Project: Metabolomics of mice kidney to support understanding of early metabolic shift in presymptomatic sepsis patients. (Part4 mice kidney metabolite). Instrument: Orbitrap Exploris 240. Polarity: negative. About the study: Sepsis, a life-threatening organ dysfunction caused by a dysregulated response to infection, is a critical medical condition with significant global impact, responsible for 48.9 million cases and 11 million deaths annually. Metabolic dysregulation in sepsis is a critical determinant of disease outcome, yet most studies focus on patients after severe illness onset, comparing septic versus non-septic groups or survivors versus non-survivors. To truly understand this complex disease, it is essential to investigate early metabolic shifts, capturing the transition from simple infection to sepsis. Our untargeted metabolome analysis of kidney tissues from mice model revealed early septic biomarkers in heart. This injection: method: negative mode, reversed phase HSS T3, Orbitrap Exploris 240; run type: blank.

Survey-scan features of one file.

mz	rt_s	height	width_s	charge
127.870	246	1.1e6	86	-
100.934	246	8.7e5	2	-
129.936	246	4.9e5	3	-
116.929	246	2.7e5	12	-
144.923	246	2.3e5	3	1
219.863	246	2.1e5	86	-
173.926	246	2.0e5	3	-
129.867	246	1.8e5	86	-
187.874	246	1.7e5	20	-
85.947	246	1.5e5	3	-
119.908	246	1.4e5	3	-
511.793	249	1.5e5	185	1
129.936	250	2.4e5	7	-
307.856	251	1.8e5	86	-
145.931	252	2.2e6	26	-
656.715	252	1.3e5	26	1
225.897	253	2.7e6	20	-
227.894	253	8.5e5	20	-
123.902	253	2.0e5	94	-
223.902	253	1.6e5	20	-
293.885	253	1.6e5	19	-
133.907	253	1.5e5	14	-
303.913	253	1.3e5	19	-
248.904	253	1.3e5	27	-
238.875	253	1.8e5	86	-
89.024	254	4.6e5	7	-
137.036	263	5.3e6	3	1
93.046	263	4.8e5	2	-
116.929	265	1.9e5	12	-
123.902	265	1.6e5	11	-
132.868	272	3.6e5	156	-
68.996	277	6.5e5	63	-
134.865	277	3.2e5	78	-
89.024	287	4.1e5	32	-
100.934	288	2.6e5	10	-
123.902	293	1.4e5	56	-
148.879	298	1.4e5	86	-
229.874	312	2.5e5	80	-
144.923	315	1.4e5	45	-
167.928	318	1.5e5	47	-
221.947	319	3.5e5	53	-
177.957	319	1.6e5	45	-
211.918	321	2.8e5	47	-
205.840	322	7.3e5	67	-
163.847	322	2.9e5	67	-
161.850	322	2.9e5	86	-
209.834	322	2.3e5	58	-
336.859	325	3.0e5	42	-
219.845	325	2.8e5	76	-
180.900	325	2.6e5	77	-
326.830	325	1.4e5	41	-
221.842	327	1.9e5	75	-
207.837	327	7.0e5	86	-
197.808	328	1.7e5	58	-
170.833	329	1.5e5	57	-
195.811	329	1.4e5	58	-
145.931	329	1.6e6	22	-
136.910	329	2.1e5	77	-
558.161	330	9.9e5	4	-
548.133	330	1.3e5	4	-
444.168	331	6.2e6	3	1
172.122	331	4.0e6	3	1
490.174	331	3.6e6	3	1
617.297	331	3.4e6	3	1
231.932	331	2.4e6	3	-
744.421	331	2.3e6	2	1
187.942	331	2.1e6	3	-
68.996	331	1.9e6	3	1
318.052	331	1.4e6	4	1
571.292	331	1.2e6	3	1
461.220	331	9.6e5	3	1
435.147	331	8.0e5	3	-
434.139	331	7.5e5	3	-
607.269	331	7.4e5	2	1
273.054	331	5.8e5	4	-
400.178	331	5.8e5	3	1
685.285	331	4.9e5	3	1
475.983	331	4.7e5	4	1
588.344	331	4.5e5	2	-
512.155	331	3.9e5	4	-
442.173	331	3.8e5	3	1
154.089	331	3.1e5	3	-
436.135	331	2.3e5	3	-
232.931	331	2.2e5	3	1
488.178	331	2.2e5	3	-
615.304	331	2.1e5	3	-
188.941	331	2.0e5	3	-
240.109	331	1.5e5	3	-
255.044	331	1.5e5	3	-
229.937	331	1.4e5	3	-
331.030	331	1.3e5	4	-
157.931	331	1.3e5	3	-
308.023	331	1.3e6	4	1
297.995	331	8.3e5	3	1
443.162	331	8.1e5	3	-
616.290	331	5.7e5	3	-
489.167	331	4.9e5	3	-
359.055	331	4.8e5	3	-
513.163	331	3.7e5	3	1
437.144	331	2.7e5	3	-
326.060	331	2.5e5	4	1
447.177	331	2.4e5	3	1
171.116	331	2.3e5	3	-
263.026	331	2.0e5	4	-
321.001	331	2.0e5	4	-
634.287	331	1.8e5	3	-
386.039	331	1.7e5	4	-
570.285	331	1.6e5	3	-
480.145	331	1.6e5	3	-
460.214	331	1.5e5	3	-
606.262	331	1.3e5	3	-
317.044	332	2.4e6	5	-
363.050	332	2.6e5	5	-
376.011	332	1.9e5	5	-
559.164	332	1.9e5	4	1
315.049	332	1.5e5	5	-
145.931	333	1.5e6	18	-
307.016	333	5.6e5	5	-
296.987	333	2.4e5	5	-
385.032	333	2.2e5	3	-
316.038	333	1.6e5	3	-
298.984	333	1.4e5	5	-
309.013	333	1.4e5	5	-
160.842	333	6.0e5	12	-
162.839	333	5.9e5	12	-
126.881	333	2.9e5	15	-
128.878	333	1.9e5	12	-
164.836	333	1.7e5	13	-
170.833	334	1.8e5	15	-
239.903	338	1.5e5	97	-
219.845	340	3.1e5	80	-
100.934	344	4.7e5	14	-
215.869	347	1.7e6	84	-
125.873	347	1.5e6	16	-
217.866	347	1.0e6	85	1
127.870	347	1.0e6	85	-
207.837	347	7.5e5	84	-
129.936	347	2.8e5	4	-
207.931	347	2.7e5	22	-
209.834	347	2.6e5	80	-
197.902	347	2.4e5	22	-
145.931	352	1.4e6	15	-
144.923	352	1.8e5	13	-
229.874	355	2.7e5	86	-
189.858	355	1.3e5	4	-
219.863	362	1.9e5	84	-
205.840	362	7.1e5	82	-
163.847	362	3.1e5	84	-
161.850	362	2.9e5	82	-
197.808	362	1.7e5	57	-
195.811	362	1.5e5	57	-
172.868	371	2.1e5	83	-
157.872	371	2.0e5	104	-
187.861	371	1.8e5	69	-
162.839	371	5.6e5	56	-
164.836	371	1.7e5	49	-
68.996	373	9.4e5	25	-
155.874	373	2.9e5	104	-
221.842	373	2.0e5	81	-
170.871	373	2.9e5	88	-
145.931	377	1.1e6	5	-
125.873	387	1.5e6	64	-
145.931	387	1.2e6	17	-
100.934	387	5.8e5	3	-
129.867	387	1.5e5	101	-
230.843	387	1.4e5	48	-
68.996	389	1.0e6	19	-
183.848	389	3.4e5	72	-
185.845	389	2.1e5	44	-
128.878	389	1.9e5	73	-
100.934	396	4.5e5	4	-
326.830	402	2.6e5	165	-
233.861	404	1.5e5	73	-
100.934	406	5.7e5	10	-
228.846	408	2.1e5	83	-
148.879	408	2.4e5	81	-
238.875	408	2.3e5	104	-
186.114	410	4.0e5	3	1
100.934	411	9.4e5	7	-
145.931	412	1.2e6	24	-
203.886	412	1.8e5	62	-
243.890	414	1.8e5	50	-
180.900	416	4.3e5	180	-
68.996	416	1.2e6	25	1
145.931	421	1.1e6	11	-
173.082	421	3.1e5	3	-
244.985	421	1.7e5	4	-
193.877	422	2.0e5	75	-
149.887	423	1.6e5	48	-
68.996	428	1.2e6	5	-
239.093	431	1.5e5	3	-
145.931	432	1.2e6	7	-
136.910	433	2.8e5	165	-
298.943	434	1.6e7	3	1
138.020	434	1.0e6	3	1
100.934	436	1.5e6	7	-
309.963	436	2.9e5	3	1
299.935	436	2.3e5	3	-
187.098	437	2.1e6	3	1
332.020	437	1.3e5	3	-
171.103	439	5.5e5	3	1
348.051	439	2.0e5	3	-
338.023	439	1.9e5	3	-
214.145	442	1.4e5	3	-
412.207	443	1.5e6	3	1
361.209	443	8.0e5	3	1
344.219	443	5.5e5	3	1
298.214	443	3.6e5	3	1
334.190	443	3.5e5	3	1
253.192	443	2.2e5	3	1
236.096	443	2.2e5	3	-
287.198	444	1.6e5	3	-
309.101	446	2.8e5	3	-
165.979	449	1.7e5	3	-
201.113	450	2.7e5	3	-
68.996	451	1.5e6	23	-
435.958	451	3.6e5	3	-
228.160	453	2.2e5	3	-
125.873	454	4.0e5	5	-
250.976	455	2.0e5	3	-
134.988	455	1.3e5	3	-
100.934	456	2.0e6	20	-
309.101	456	3.0e5	3	-
125.873	457	4.9e5	3	-
299.198	460	3.1e5	3	1
431.229	460	1.3e5	3	-
215.129	461	2.8e5	3	-
100.934	462	2.8e6	10	-
145.931	462	1.5e6	11	-
242.176	463	1.8e6	3	1
387.099	463	1.9e5	3	-
199.134	463	1.5e5	3	-
413.975	464	1.5e5	3	-
281.027	464	1.5e5	3	-
68.996	465	1.6e6	13	-
68.996	467	1.6e6	7	-
193.087	467	1.3e5	3	-
383.982	469	2.2e6	3	1
373.953	469	8.3e5	3	1
396.960	469	2.1e5	3	-
618.764	469	1.6e5	91	-
381.987	469	1.3e5	3	-
472.834	472	4.0e5	91	-
145.931	473	1.8e6	8	-
488.238	474	2.9e5	3	-
100.934	476	1.6e6	5	-
68.996	477	1.4e6	10	-
540.821	477	1.8e5	87	-
293.176	478	5.8e5	3	1
428.070	478	1.8e5	3	-
438.098	478	1.5e5	3	-
207.139	480	7.9e5	3	1
239.129	481	2.6e5	3	-
331.249	481	2.5e5	3	-
243.160	483	1.7e5	3	-
100.934	483	2.1e6	10	-
145.931	483	2.0e6	7	-
119.908	483	3.0e5	34	-
380.015	486	2.8e5	3	-
390.044	486	2.6e5	3	-
344.038	486	1.5e5	3	-
334.010	486	1.4e5	3	-
411.306	488	1.8e5	3	-
349.836	490	1.4e5	70	-
163.897	490	1.5e5	62	-
100.934	491	2.7e6	7	-
203.906	492	2.2e5	91	-
394.890	493	3.9e5	91	-
326.903	493	3.5e5	104	-
258.916	493	3.4e5	114	-
194.082	494	3.3e5	3	-
458.001	496	1.3e6	3	1
447.972	496	5.8e5	3	1
142.914	496	3.8e5	62	-
119.908	496	3.5e5	6	-
157.900	496	2.6e5	62	-
200.859	496	1.4e5	3	-
470.979	496	1.3e5	3	-
145.931	497	2.1e6	13	-
404.846	498	1.3e5	90	-
474.834	500	1.4e5	83	-
226.892	501	1.7e5	58	-
207.919	501	1.6e5	74	-
534.804	501	1.3e5	56	-
68.996	502	1.4e6	34	-
320.886	502	2.6e5	66	-
476.776	502	1.5e5	91	-
343.260	504	2.9e5	3	1
145.931	506	3.4e6	7	1
328.213	506	1.7e5	3	-
235.926	506	3.2e6	66	-
135.902	506	2.4e6	66	-
225.897	506	2.3e6	64	-
221.947	506	2.2e6	61	1
211.918	506	1.3e6	66	1
177.957	506	1.1e6	62	-
227.894	506	7.8e5	63	-
234.924	506	5.0e5	62	-
248.904	506	3.0e5	61	-
289.934	506	2.8e5	55	-
252.916	506	2.6e5	20	-
158.908	506	2.2e5	60	-
123.902	506	2.0e5	66	-
143.935	506	2.0e5	54	-
303.913	506	1.5e5	56	-
656.714	506	1.3e5	14	-
114.918	506	1.3e5	55	-
100.934	507	4.0e6	13	-
144.923	507	1.4e6	5	-
129.936	507	1.3e6	70	-
352.853	507	7.6e5	3	-
200.859	507	7.5e5	3	-
167.928	507	7.4e5	64	-
173.926	507	5.8e5	70	-
529.802	507	4.7e5	3	-
101.934	507	3.9e5	72	-
85.947	507	3.8e5	71	-
101.941	507	3.8e5	70	1
420.841	507	3.6e5	4	-
307.856	507	2.5e5	91	-
212.911	507	2.4e5	4	-
338.874	507	2.3e5	3	-
279.905	507	2.2e5	56	-
233.930	507	2.2e5	62	-
130.937	507	1.9e5	11	-
238.937	507	1.7e5	9	-
183.856	507	1.7e5	4	-
515.823	507	1.6e5	3	-
488.828	507	1.5e5	9	-
201.867	507	1.3e5	3	-
215.868	508	1.4e6	62	-
205.840	508	3.6e5	59	-
239.067	508	3.5e5	3	-
219.863	508	1.6e5	60	-
192.993	509	3.2e5	66	-
230.843	509	1.4e5	55	-
228.846	509	1.9e5	56	-
387.286	509	1.5e5	3	-
150.877	509	1.4e5	59	-
265.148	510	3.9e6	3	1
148.879	510	4.1e5	60	-
333.135	510	2.0e5	3	-
350.125	510	1.5e5	3	-
240.872	510	1.4e5	58	-
203.886	511	2.5e5	64	-
161.850	511	1.3e5	55	-
125.873	511	1.5e6	62	-
217.866	511	8.8e5	62	-
137.899	511	8.1e5	65	-
224.896	511	5.0e5	61	-
213.915	511	4.0e5	65	-
201.889	511	4.0e5	63	-
207.837	511	3.6e5	58	-
119.908	511	2.9e5	29	-
159.897	511	1.4e5	63	-
163.847	511	1.4e5	56	-
236.929	511	1.3e5	57	-
238.875	512	3.3e5	60	-
297.153	513	2.2e6	8	1
365.140	513	1.6e5	8	1
129.867	515	1.6e5	61	-
214.867	515	1.6e5	59	-
180.973	515	3.8e5	150	-
100.934	517	2.5e6	20	-
186.904	517	2.1e5	66	-
127.870	519	9.3e5	62	-
68.996	520	1.2e6	4	-
253.919	521	1.5e5	70	-
313.238	521	2.1e5	4	1
91.912	521	1.5e5	62	-
145.931	522	2.6e6	4	-
169.925	522	2.1e5	66	-
133.907	523	1.5e5	62	-
242.944	524	1.9e5	74	-
145.931	525	2.1e6	3	-
548.195	527	2.7e5	3	-
68.996	527	2.8e6	4	-
556.228	527	2.3e6	6	1
624.215	527	2.6e5	6	-
559.176	527	2.1e5	6	-
403.953	527	1.7e5	7	-
255.929	527	1.6e5	7	-
202.079	528	1.8e6	4	1
540.234	528	8.3e5	5	1
536.170	528	6.8e5	6	1
657.161	528	4.5e5	5	1
410.299	528	4.1e5	4	-
132.868	528	3.9e5	9	-
541.263	528	3.9e5	5	1
134.865	528	3.7e5	5	-
421.226	528	3.3e5	5	1
579.218	528	3.2e5	5	1
693.211	528	2.6e5	5	1
494.228	528	2.6e5	4	-
110.976	528	2.2e5	4	-
565.239	528	2.1e5	5	1
530.204	528	2.1e5	4	1
553.210	528	2.0e5	5	-
549.201	528	1.6e5	6	-
620.222	528	1.5e5	5	1
